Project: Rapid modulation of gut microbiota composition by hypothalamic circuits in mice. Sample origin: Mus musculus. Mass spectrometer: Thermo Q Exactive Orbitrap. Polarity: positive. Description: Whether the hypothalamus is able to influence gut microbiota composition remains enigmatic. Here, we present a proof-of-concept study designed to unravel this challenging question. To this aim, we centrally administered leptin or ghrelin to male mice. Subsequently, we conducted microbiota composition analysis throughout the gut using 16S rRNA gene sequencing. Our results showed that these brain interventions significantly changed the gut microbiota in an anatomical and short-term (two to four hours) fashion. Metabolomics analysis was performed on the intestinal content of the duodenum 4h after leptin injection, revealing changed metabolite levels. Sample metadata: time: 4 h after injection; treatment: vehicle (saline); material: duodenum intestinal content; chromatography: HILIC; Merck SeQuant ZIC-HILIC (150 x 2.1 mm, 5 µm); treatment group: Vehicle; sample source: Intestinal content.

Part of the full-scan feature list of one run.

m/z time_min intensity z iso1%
139.1229 4.14 6.7e4 - -
149.0709 4.14 5.8e4 - -
235.1802 4.14 4.2e4 - -
243.1491 4.19 2.8e5 - -
191.1542 4.19 2.7e5 - -
150.1277 4.19 2.0e5 - -
213.1022 4.19 7.2e4 - -
515.2875 4.19 7.0e4 - -
188.2008 4.25 8.7e5 - -
274.2737 4.25 6.2e5 - -
444.3832 4.25 5.5e5 1 32
162.1276 4.25 4.6e5 - -
496.2722 4.25 4.0e5 1 32
229.1181 4.25 3.7e5 - -
247.1286 4.25 3.4e5 - -
446.3992 4.25 2.5e5 - -
240.1955 4.25 2.5e5 - -
496.3265 4.25 2.3e5 1 27
312.1914 4.25 2.3e5 1 14
204.1495 4.25 1.2e5 - -
188.1181 4.25 1.2e5 - -
178.1226 4.25 1.1e5 - -
208.1332 4.25 1.0e5 - -
187.1229 4.25 9.6e4 - -
239.1389 4.25 8.8e4 - -
387.1869 4.25 8.6e4 - -
254.2109 4.25 6.3e4 - -
241.1181 4.25 4.2e4 - -
375.1866 4.25 4.0e4 - -
132.8257 4.25 3.9e4 - -
134.0600 4.30 4.9e5 - -
534.3081 4.30 2.3e5 - -
414.3361 4.30 9.8e4 - -
156.1747 4.30 7.7e4 - -
432.3836 4.30 6.7e4 - -
151.0866 4.30 5.7e4 - -
261.1077 4.30 5.6e4 - -
478.2621 4.30 3.1e4 - -
767.4002 4.35 3.6e5 - -
498.2882 4.35 2.6e5 - -
219.0974 4.35 2.4e5 - -
781.3792 4.35 2.2e5 - -
83.0804 4.35 2.2e5 - -
513.2999 4.35 2.1e5 1 27
230.2476 4.35 1.6e5 - -
226.1436 4.35 1.6e5 - -
391.2070 4.35 1.0e5 - -
172.2059 4.35 9.9e4 - -
252.1494 4.35 8.5e4 - -
154.1589 4.35 4.5e4 - -
528.3022 4.35 3.8e4 - -
412.3051 4.35 3.0e4 - -
178.1338 4.41 1.1e6 1 9
269.1007 4.41 4.6e5 - -
155.1066 4.41 2.7e5 - -
137.0647 4.41 1.6e5 - -
342.2999 4.41 1.4e5 - -
442.3676 4.41 1.2e5 - -
513.3532 4.41 1.1e5 - -
215.1388 4.41 1.1e5 - -
166.0722 4.41 1.1e5 - -
67.0248 4.41 9.4e4 - -
681.4944 4.41 7.6e4 2 118
67.0292 4.41 7.0e4 - -
284.2943 4.41 6.6e4 - -
788.5422 4.41 5.2e4 1 61
326.3049 4.41 5.2e4 - -
244.1288 4.41 4.4e4 - -
529.2942 4.41 4.2e4 - -
100.0756 4.46 1.4e6 - -
312.1298 4.46 2.7e5 - -
792.5751 4.46 2.5e5 1 51
142.1589 4.46 2.5e5 - -
140.0533 4.46 2.4e5 - -
246.2425 4.46 1.5e5 - -
202.0974 4.46 1.1e5 - -
197.0920 4.46 9.4e4 - -
615.3163 4.46 8.8e4 - -
180.0877 4.46 8.5e4 - -
573.3564 4.46 8.4e4 - -
790.5574 4.46 8.2e4 - -
357.2129 4.46 8.0e4 - -
158.0999 4.46 5.7e4 - -
250.1547 4.46 4.5e4 - -
205.1335 4.46 3.9e4 - -
360.1650 4.46 3.8e4 - -
118.0862 4.52 1.3e6 - -
766.5588 4.52 9.0e5 1 50
102.0913 4.52 7.5e5 - -
137.0529 4.52 6.7e5 - -
137.0394 4.52 6.6e5 - -
102.0662 4.52 6.6e5 - -
404.1419 4.52 4.7e5 - -
764.5432 4.52 4.7e5 1 45
137.0885 4.52 4.4e5 - -
60.0446 4.52 4.0e5 - -
137.0377 4.52 3.9e5 - -
196.1696 4.52 3.9e5 1 12
169.0760 4.52 3.6e5 - -
154.0721 4.52 3.4e5 - -
159.0277 4.52 3.1e5 - -
140.1431 4.52 3.0e5 - -
636.3427 4.52 2.6e5 1 38
104.1070 4.52 2.4e5 - -
272.1600 4.52 1.7e5 - -
137.0320 4.52 1.4e5 - -
324.2893 4.52 1.4e5 - -
290.1342 4.52 1.4e5 - -
794.5887 4.52 1.3e5 1 39
361.1713 4.52 1.2e5 - -
229.1334 4.52 1.2e5 - -
577.5181 4.52 9.7e4 - -
175.0016 4.52 9.2e4 - -
255.1490 4.52 7.6e4 - -
373.2076 4.52 7.4e4 - -
126.0661 4.52 6.6e4 - -
154.0862 4.52 6.3e4 - -
195.1492 4.52 6.2e4 - -
197.0781 4.52 6.1e4 - -
502.4974 4.52 5.4e4 - -
236.2008 4.52 4.8e4 - -
749.5301 4.52 4.8e4 - -
184.1332 4.52 4.2e4 - -
152.0818 4.52 4.2e4 - -
440.3518 4.52 3.9e4 - -
186.1238 4.52 3.5e4 - -
189.1231 4.52 3.4e4 - -
217.1181 4.52 3.1e4 - -
131.0814 4.52 2.7e4 - -
137.0404 4.57 1.5e6 - -
137.0512 4.57 1.4e6 - -
166.1226 4.57 9.1e5 1 9
137.0034 4.57 5.4e5 - -
650.3213 4.57 5.2e5 1 29
178.0722 4.57 5.2e5 - -
160.1695 4.57 4.9e5 1 11
79.0291 4.57 4.7e5 - -
137.0544 4.57 4.0e5 - -
652.3375 4.57 3.4e5 1 39
137.0360 4.57 2.9e5 - -
885.5707 4.57 2.8e5 1 48
140.0704 4.57 2.4e5 - -
430.3676 4.57 2.0e5 1 28
110.0348 4.57 1.7e5 - -
250.1043 4.57 1.4e5 - -
119.0350 4.57 1.4e5 - -
83.0552 4.57 1.1e5 - -
401.2392 4.57 1.1e5 - -
106.0525 4.57 8.3e4 - -
300.2893 4.57 7.8e4 - -
160.0617 4.57 7.5e4 - -
379.2071 4.57 6.0e4 - -
246.1599 4.57 4.7e4 - -
239.1750 4.57 4.5e4 - -
153.0658 4.57 4.1e4 - -
216.1957 4.57 3.9e4 - -
117.1023 4.57 3.8e4 - -
141.0659 4.57 3.7e4 - -
126.0914 4.57 3.6e4 - -
181.0720 4.57 3.0e4 - -
242.1496 4.57 2.8e4 - -
138.1276 4.63 1.0e6 1 19
190.1338 4.63 6.9e5 1 12
137.0015 4.63 1.8e5 - -
387.2235 4.63 1.5e5 - -
79.9898 4.63 1.4e5 - -
293.1856 4.63 6.7e4 - -
405.1977 4.63 6.4e4 - -
360.2742 4.63 6.1e4 - -
428.3519 4.63 5.5e4 - -
394.1890 4.63 4.4e4 - -
112.0869 4.63 3.8e4 - -
73.0761 4.63 3.2e4 - -
158.1904 4.63 3.1e4 - -
89.0427 4.63 2.8e4 - -
272.1000 4.68 1.4e6 - -
182.1539 4.68 6.5e5 - -
72.0808 4.68 6.4e5 - -
150.1276 4.68 3.3e5 - -
613.3373 4.68 2.2e5 1 34
208.1695 4.68 1.6e5 - -
115.1230 4.68 1.3e5 - -
177.1386 4.68 9.1e4 - -
258.2063 4.68 7.1e4 - -
513.2665 4.68 6.3e4 - -
458.3623 4.68 5.7e4 - -
301.1391 4.68 5.2e4 - -
144.1747 4.68 4.9e4 - -
567.3491 4.68 4.7e4 - -
432.2085 4.68 3.9e4 - -
130.0499 4.73 1.2e6 1 6
200.1069 4.73 6.5e5 1 13
446.3990 4.73 4.7e5 1 30
173.1073 4.73 2.5e5 - -
369.2128 4.73 9.0e4 - -
226.1072 4.73 5.3e4 - -
137.0588 4.79 3.8e5 - -
324.1411 4.79 3.5e5 - -
112.0757 4.79 3.4e4 - -
100.0757 4.84 1.3e6 - -
